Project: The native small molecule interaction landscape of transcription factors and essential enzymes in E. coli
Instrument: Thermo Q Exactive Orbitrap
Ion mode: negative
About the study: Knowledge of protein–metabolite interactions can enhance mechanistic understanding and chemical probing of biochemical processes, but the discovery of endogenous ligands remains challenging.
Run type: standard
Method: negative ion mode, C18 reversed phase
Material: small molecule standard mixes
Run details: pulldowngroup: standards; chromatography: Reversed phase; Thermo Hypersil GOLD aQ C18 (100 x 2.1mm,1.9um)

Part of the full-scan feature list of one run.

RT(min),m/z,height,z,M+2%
3.06,419.113,1.7e5,-,-
3.06,482.033,1.7e5,1,-
3.08,352.076,2.0e7,1,4
3.08,293.176,4.9e5,1,-
3.08,382.859,2.3e5,-,-
3.08,221.154,2.1e5,-,-
3.08,236.105,1.7e5,-,-
3.09,607.167,6.1e6,1,8
3.09,691.119,2.9e5,1,-
3.09,645.113,2.2e5,1,-
3.09,737.124,1.9e5,1,-
3.09,225.055,1.4e5,-,-
3.11,237.092,8.8e5,1,-
3.11,351.068,6.4e5,-,-
3.11,241.086,5.4e5,1,-
3.11,325.071,4.3e5,1,-
3.11,226.063,3.2e5,-,-
3.11,282.972,1.4e5,-,-
3.13,223.076,3.9e5,-,-
3.18,267.102,1.0e6,1,-
3.18,355.082,8.5e5,1,-
3.18,252.079,2.4e5,1,-
3.18,311.092,1.9e5,1,-
3.19,269.082,5.1e5,-,-
3.19,271.098,4.3e5,1,-
3.19,285.113,1.7e5,-,-
3.19,238.063,1.3e5,-,-
3.21,241.073,6.2e6,1,-
3.21,297.113,5.1e5,1,-
3.21,371.031,2.8e5,-,-
3.21,253.087,1.7e5,-,-
3.21,343.036,1.5e5,-,-
3.23,385.093,6.1e5,1,-
3.23,224.165,1.3e5,-,-
3.24,238.921,1.5e5,-,-
3.28,393.098,5.2e5,1,-
3.28,253.050,1.9e5,-,-
3.33,327.163,4.0e5,1,8
3.33,182.963,2.5e5,-,-
3.33,248.971,1.8e5,-,-
3.33,537.060,1.4e5,1,-
3.35,277.144,2.0e7,1,2
3.35,352.076,6.2e5,-,-
3.35,379.144,2.7e5,1,-
3.35,333.102,2.0e5,1,-
3.35,345.132,1.8e5,1,-
3.35,429.089,1.7e5,1,-
3.35,365.128,1.6e5,1,-
3.35,379.107,1.6e5,1,-
3.43,485.160,3.5e5,1,-
3.43,531.166,2.5e5,1,-
3.47,251.082,3.8e7,1,1
3.47,208.076,4.2e5,-,-
3.47,381.040,3.0e5,-,-
3.47,252.080,2.5e5,-,-
3.47,353.045,1.7e5,-,-
3.47,375.027,1.4e5,-,-
3.48,226.063,2.0e5,-,-
3.50,241.087,3.6e5,1,-
3.52,453.134,1.5e6,1,6
3.52,499.140,5.9e5,1,-
3.52,341.179,3.8e5,1,9
3.52,272.056,3.3e5,1,-
3.53,349.108,2.1e5,-,-
3.62,282.929,1.9e5,-,-
3.69,596.965,1.0e7,1,2
3.69,221.154,3.2e5,1,-
3.69,236.105,2.6e5,1,-
3.69,368.879,1.3e5,-,-
3.70,293.176,7.0e5,1,-
3.72,299.056,2.1e5,1,-
3.76,223.076,2.1e6,1,-
3.76,215.051,2.3e5,1,-
3.77,265.148,1.1e6,1,4
3.82,297.152,2.6e6,1,5
3.82,267.185,3.2e5,-,-
3.84,234.944,6.6e5,-,-
3.84,535.138,6.1e5,1,-
3.84,178.932,4.8e5,-,-
3.84,279.150,3.5e5,-,-
3.84,379.143,3.2e5,1,-
3.84,195.044,2.2e5,-,-
3.84,164.953,1.9e5,-,-
3.84,457.084,1.7e5,-,-
3.84,224.047,1.5e5,-,-
3.84,234.981,1.4e5,-,-
3.84,294.946,1.3e5,-,-
3.85,267.066,3.8e8,1,2
3.85,252.042,1.4e7,1,1
3.85,236.302,1.3e6,-,-
3.85,407.101,1.3e6,1,-
3.85,649.782,1.0e6,1,-
3.85,438.849,4.4e5,1,14
3.85,397.023,4.4e5,-,-
3.85,308.891,4.2e5,-,-
3.85,248.960,3.3e5,-,-
3.85,251.034,3.0e5,-,-
3.85,223.039,3.0e5,-,-
3.85,213.055,2.5e5,-,-
3.85,246.962,2.4e5,-,-
